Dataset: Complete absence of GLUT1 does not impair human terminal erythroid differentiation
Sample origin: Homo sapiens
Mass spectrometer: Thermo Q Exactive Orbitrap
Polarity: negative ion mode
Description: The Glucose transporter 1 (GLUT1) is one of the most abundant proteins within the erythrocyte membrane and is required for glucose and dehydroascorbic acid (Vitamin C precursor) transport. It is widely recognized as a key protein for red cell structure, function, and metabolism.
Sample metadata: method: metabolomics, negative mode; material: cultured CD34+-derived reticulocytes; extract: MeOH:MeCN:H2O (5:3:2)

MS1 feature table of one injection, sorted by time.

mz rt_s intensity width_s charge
263.0123 241 4.9e3 9 -
260.9757 241 4.7e3 12 -
221.9130 241 4.1e3 9 -
288.8876 241 4.1e3 7 -
386.9429 241 3.9e3 9 -
260.8796 241 2.8e3 9 -
280.8510 241 2.4e3 8 -
125.0230 241 2.1e3 8 -
246.9809 242 6.8e4 9 1
270.9424 242 5.2e4 8 -
181.0085 242 5.2e4 9 1
232.9651 242 4.8e4 11 -
310.9350 242 3.9e4 8 -
286.9737 242 3.5e4 9 -
180.9252 242 3.0e4 9 -
222.9363 242 2.5e4 10 -
268.9243 242 2.4e4 8 -
220.9440 242 2.4e4 10 -
206.8972 242 1.9e4 15 -
200.9539 242 1.6e4 10 -
178.9330 242 1.6e4 11 -
122.9661 242 1.5e4 9 -
326.9088 242 1.4e4 7 -
143.9902 242 1.4e4 12 -
246.8977 242 1.3e4 8 -
262.9550 242 1.2e4 9 -
416.8992 242 1.1e4 7 -
220.9182 242 1.1e4 8 -
272.9007 242 8.6e3 7 -
284.8672 242 7.2e3 8 -
230.9470 242 7.1e3 11 -
354.9611 242 7.1e3 8 -
248.9133 242 6.8e3 9 -
290.9242 242 6.7e3 10 -
264.9263 242 5.7e3 6 -
150.9613 242 5.1e3 10 -
330.8981 242 4.8e3 7 -
248.8948 242 4.6e3 7 -
342.9092 242 4.3e3 8 -
288.9320 242 4.1e3 8 -
368.8362 242 4.0e3 5 -
284.8982 242 3.9e3 8 -
280.8952 242 3.4e3 7 -
302.8644 242 3.4e3 10 -
366.8707 242 3.2e3 5 -
342.8530 242 3.2e3 7 -
207.9445 242 3.0e3 7 -
384.8675 242 2.9e3 6 -
350.8389 242 2.8e3 5 -
306.9190 242 2.6e3 10 -
190.9541 242 4.3e4 11 -
188.9384 242 3.8e4 8 -
176.9827 242 3.0e4 16 -
102.9553 242 2.4e4 15 -
178.9020 242 2.3e4 11 -
244.9055 242 2.1e4 8 -
376.9067 242 1.9e4 8 -
162.9668 242 1.9e4 29 -
294.9035 242 1.6e4 9 -
244.8744 242 1.6e4 9 -
304.9399 242 1.1e4 9 -
286.8904 242 1.1e4 8 -
392.9382 242 1.1e4 8 -
240.9465 242 1.1e4 12 -
208.9204 242 9.6e3 11 -
206.9282 242 9.2e3 10 -
338.9298 242 8.9e3 10 -
108.0052 242 7.1e3 6 -
368.9192 242 6.4e3 9 -
209.0037 242 6.2e3 9 -
368.8933 242 5.3e3 9 -
198.8916 242 5.2e3 9 -
206.9492 242 4.8e3 8 -
260.8484 242 4.3e3 14 -
410.9044 242 4.2e3 7 -
306.9371 242 3.8e3 6 -
344.9582 242 3.6e3 8 -
278.9031 242 3.4e3 8 -
305.0231 242 3.2e3 10 -
426.9348 242 3.1e3 7 -
226.9310 242 3.0e3 7 -
128.9792 242 2.5e3 9 -
342.8831 242 2.5e3 3 -
149.0596 242 2.4e3 5 -
154.9950 242 1.8e3 5 -
84.9891 243 6.4e4 15 -
334.8962 243 2.0e4 8 -
256.9266 243 1.7e4 10 -
400.8679 243 1.3e4 7 -
310.8776 243 1.1e4 8 -
368.9767 243 1.0e4 7 -
104.9524 243 8.5e3 10 -
138.9976 243 8.1e3 9 -
302.9476 243 7.7e3 8 -
248.9392 243 7.4e3 9 -
78.9173 243 7.3e3 3 -
352.8626 243 6.6e3 9 -
156.9638 243 5.8e3 10 -
434.9485 243 5.4e3 9 -
80.9152 243 5.4e3 6 -
